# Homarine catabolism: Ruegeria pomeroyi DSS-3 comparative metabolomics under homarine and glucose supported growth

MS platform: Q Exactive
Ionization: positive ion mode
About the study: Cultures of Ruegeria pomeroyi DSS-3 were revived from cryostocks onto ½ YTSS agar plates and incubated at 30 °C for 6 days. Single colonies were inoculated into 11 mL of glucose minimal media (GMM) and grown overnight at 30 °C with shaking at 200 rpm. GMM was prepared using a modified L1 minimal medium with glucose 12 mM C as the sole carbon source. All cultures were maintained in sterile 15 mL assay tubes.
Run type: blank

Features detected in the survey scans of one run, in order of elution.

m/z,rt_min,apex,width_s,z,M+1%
136.1121,20.50,9.4e4,153,-,-
155.1291,20.50,3.5e4,65,-,-
229.0911,20.50,2.5e4,22,-,-
184.1301,20.51,6.6e4,27,-,-
60.0674,20.51,4.7e4,117,-,-
94.5473,20.51,2.5e4,17,-,-
187.1315,20.51,2.5e4,28,-,-
229.1170,20.51,2.2e4,30,-,-
175.1190,20.53,1.8e5,31,1,9
101.0714,20.54,1.8e5,63,-,-
61.0491,20.54,1.4e5,8,-,-
105.0427,20.54,5.2e4,13,-,-
153.0328,20.54,1.6e4,111,-,-
248.1231,20.56,4.3e4,25,-,-
150.1026,20.56,1.7e4,143,-,-
112.1124,20.57,5.3e4,609,-,-
167.1036,20.59,3.3e4,24,-,-
108.0576,20.62,1.7e4,31,-,-
207.1092,20.65,6.8e4,28,-,-
247.0892,20.65,2.5e4,28,-,-
269.0106,20.65,1.8e4,58,-,-
264.1007,20.65,1.8e4,23,-,-
141.0139,20.65,1.7e4,7,-,-
122.0847,20.67,2.9e4,15,-,-
149.0598,20.67,1.9e4,77,-,-
536.1648,20.72,1.8e4,32,-,-
441.9015,20.72,1.7e4,46,-,-
240.1423,20.73,1.6e4,26,-,-
216.0951,20.84,1.8e4,55,-,-
95.0496,20.86,6.9e4,38,-,-
126.0916,20.86,1.6e4,5,-,-
75.0560,20.87,1.5e5,70,-,-
114.0553,20.87,1.6e4,18,-,-
174.1125,20.89,1.8e4,8,-,-
87.0923,20.92,1.7e4,16,-,-
259.1474,20.94,1.7e4,43,-,-
94.0456,20.95,1.5e5,105,-,-
151.0968,21.00,1.6e4,38,-,-
343.2954,21.06,1.7e4,65,-,-
188.1282,21.11,1.6e4,179,-,-
96.0561,21.38,1.9e4,28,-,-
103.0507,21.41,4.7e4,196,-,-
224.0997,21.41,2.2e4,119,-,-
304.2481,21.43,1.8e4,66,-,-
94.5473,21.44,1.8e4,13,-,-
95.0496,21.46,7.2e4,40,-,-
74.0607,21.49,1.2e5,243,-,-
185.9406,21.49,1.7e4,62,-,-
87.0923,21.49,1.7e4,44,-,-
259.9162,21.54,1.9e4,76,-,-
199.9495,21.55,1.9e4,51,-,-
124.0871,21.60,3.2e4,21,-,-
216.0954,21.76,2.5e4,57,-,-
178.0579,21.82,1.8e4,35,-,-
137.0823,21.87,1.6e4,6,-,-
256.2271,21.93,1.7e4,92,-,-
95.0496,21.95,7.6e4,23,-,-
168.9460,21.98,2.1e4,183,-,-
89.0351,21.98,1.7e4,19,-,-
123.0554,22.01,1.5e5,44,-,-
256.1008,22.01,2.9e4,33,-,-
75.0560,22.03,1.5e5,26,-,-
124.0759,22.03,1.6e4,121,-,-
73.0403,22.08,1.2e5,301,-,-
202.9220,22.09,6.7e4,273,-,-
140.0818,22.11,5.0e4,130,-,-
343.2954,22.17,1.7e4,52,-,-
150.0267,22.22,3.6e4,288,-,-
130.9666,22.25,1.8e4,58,-,-
183.1016,22.28,1.6e4,66,-,-
60.0673,22.30,3.5e4,10,-,-
223.0965,22.36,9.9e4,741,-,-
193.1587,22.36,1.8e4,136,-,-
226.9364,22.39,2.9e4,88,-,-
62.9825,22.41,9.2e4,172,-,-
259.1474,22.41,1.7e4,100,-,-
60.0673,22.42,3.8e4,9,-,-
202.9173,22.42,2.0e4,99,-,-
216.0951,22.47,2.0e4,30,-,-
177.0546,22.50,1.2e5,772,-,-
218.8955,22.60,2.3e4,69,-,-
60.0673,22.63,3.6e4,17,-,-
111.0556,22.64,5.3e4,550,-,-
169.0860,22.64,1.7e4,172,-,-
111.0556,22.72,5.1e4,7,-,-
133.0608,22.74,1.6e4,62,-,-
125.0963,22.74,1.6e4,87,-,-
268.8933,22.75,2.2e4,47,-,-
195.0653,22.75,1.7e4,16,-,-
142.9386,22.77,1.8e4,60,-,-
94.0456,22.78,1.3e5,14,-,-
114.0553,22.78,1.7e4,42,-,-
375.9374,22.82,2.0e4,30,-,-
351.9373,22.85,1.7e4,28,-,-
76.0400,22.85,1.6e4,48,-,-
95.0496,22.91,1.1e5,48,-,-
60.0673,22.91,3.7e4,13,-,-
94.0456,22.93,1.6e5,8,-,-
273.9601,22.93,2.1e4,27,-,-
186.9440,22.94,1.3e5,255,-,-
345.9157,22.96,1.8e4,43,-,-
74.0607,22.97,1.6e5,65,-,-
244.9343,22.97,2.7e4,156,-,-
179.0352,23.00,1.9e4,27,-,-
238.9881,23.04,1.8e4,49,-,-
390.9394,23.07,2.0e4,33,-,-
283.9539,23.08,2.4e4,14,-,-
124.0970,23.08,1.7e4,48,-,-
120.9725,23.10,1.3e5,277,-,-
219.9892,23.10,5.8e4,65,-,-
223.9544,23.10,2.1e4,122,-,-
181.0434,23.10,1.7e4,14,-,-
374.9031,23.10,1.7e4,48,-,-
163.0329,23.11,9.5e4,526,-,-
184.0374,23.11,2.6e4,44,-,-
165.0304,23.11,2.0e4,79,-,-
304.9367,23.13,6.0e4,65,-,-
212.9860,23.13,5.7e4,76,-,-
201.9726,23.13,2.5e4,42,-,-
141.0658,23.13,1.8e4,43,-,-
207.0727,23.13,1.7e4,39,-,-
203.9557,23.14,7.7e4,545,-,-
362.9272,23.14,2.0e4,41,-,-
536.1651,23.14,1.7e4,28,-,-
220.9901,23.14,1.7e4,23,-,-
113.0600,23.14,1.6e4,15,-,-
261.9462,23.16,5.7e4,116,-,-
221.0233,23.16,5.5e4,86,-,-
122.9700,23.16,2.5e4,73,-,-
125.0447,23.16,2.4e4,44,-,-
145.9343,23.16,1.9e4,40,-,-
114.5586,23.16,1.8e4,61,-,-
137.0501,23.18,5.3e4,23,-,-
124.0040,23.18,4.4e4,114,-,-
227.0180,23.18,1.8e4,38,-,-
156.9826,23.18,1.7e4,50,-,-
239.9642,23.19,5.4e4,125,-,-
314.9974,23.19,2.0e4,22,-,-
233.9803,23.19,1.7e4,38,-,-
311.9660,23.19,1.7e4,22,-,-
182.0314,23.21,4.7e4,80,-,-
60.0670,23.21,3.2e4,5,-,-
179.9968,23.21,2.3e4,50,-,-
313.0001,23.22,6.1e4,131,-,-
253.9650,23.22,5.0e4,54,-,-
267.9764,23.22,2.7e4,93,-,-
196.9749,23.22,2.1e4,50,-,-
337.9400,23.22,2.0e4,18,-,-
226.0215,23.22,1.9e4,21,-,-
181.0308,23.24,1.6e5,110,-,-
237.0009,23.24,6.0e4,77,-,-
225.0206,23.24,5.5e4,45,-,-
240.9982,23.24,4.6e4,133,-,-
239.0212,23.24,3.6e4,23,-,-
232.9836,23.24,1.9e4,20,-,-
221.9868,23.24,1.8e4,34,-,-
153.9578,23.24,1.7e4,20,-,-
99.0557,23.25,8.9e4,41,-,-
183.0284,23.25,5.5e4,62,-,-
150.0914,23.25,1.8e4,8,-,-
208.0393,23.25,1.8e4,36,-,-
92.0373,23.27,5.9e4,5,-,-
60.0670,23.27,3.4e4,6,-,-
300.9656,23.27,2.0e4,34,-,-
247.9604,23.29,3.3e4,109,-,-
195.9744,23.30,1.3e5,147,-,-
215.9734,23.30,2.2e4,26,-,-
98.0717,23.32,1.2e5,95,-,-
198.0088,23.32,3.9e4,35,-,-
327.9435,23.32,2.5e4,19,-,-
231.9829,23.33,6.5e4,112,-,-
273.9601,23.33,2.3e4,9,-,-
216.0949,23.35,2.6e4,33,-,-
274.9940,23.35,2.1e4,23,-,-
165.0707,23.36,1.1e5,380,-,-
199.0414,23.36,9.3e4,126,-,-
222.9525,23.36,2.0e4,48,-,-
97.0652,23.36,1.7e4,12,-,-
236.9532,23.38,2.0e4,41,-,-
102.0134,23.38,1.8e4,46,-,-
406.9167,23.38,1.7e4,18,-,-
222.0241,23.38,1.7e4,25,-,-
215.0188,23.38,1.6e4,36,-,-
200.0341,23.40,2.6e4,49,-,-
212.9383,23.41,2.2e4,42,-,-
325.9604,23.41,1.8e4,32,-,-
92.0373,23.43,4.2e4,9,-,-
167.0469,23.43,3.1e4,24,-,-
344.9551,23.43,2.2e4,55,-,-
60.0672,23.44,2.7e4,5,-,-
197.9719,23.44,2.1e4,48,-,-
311.9660,23.44,1.8e4,18,-,-
99.0557,23.46,1.2e5,12,-,-
284.9879,23.46,4.6e4,125,-,-
143.0299,23.46,2.2e4,28,-,-
170.9253,23.47,1.9e4,36,-,-
92.0374,23.49,3.2e4,30,-,-
201.0302,23.49,1.9e4,53,-,-
94.5473,23.51,2.3e4,16,-,-
60.0671,23.52,2.5e4,5,-,-
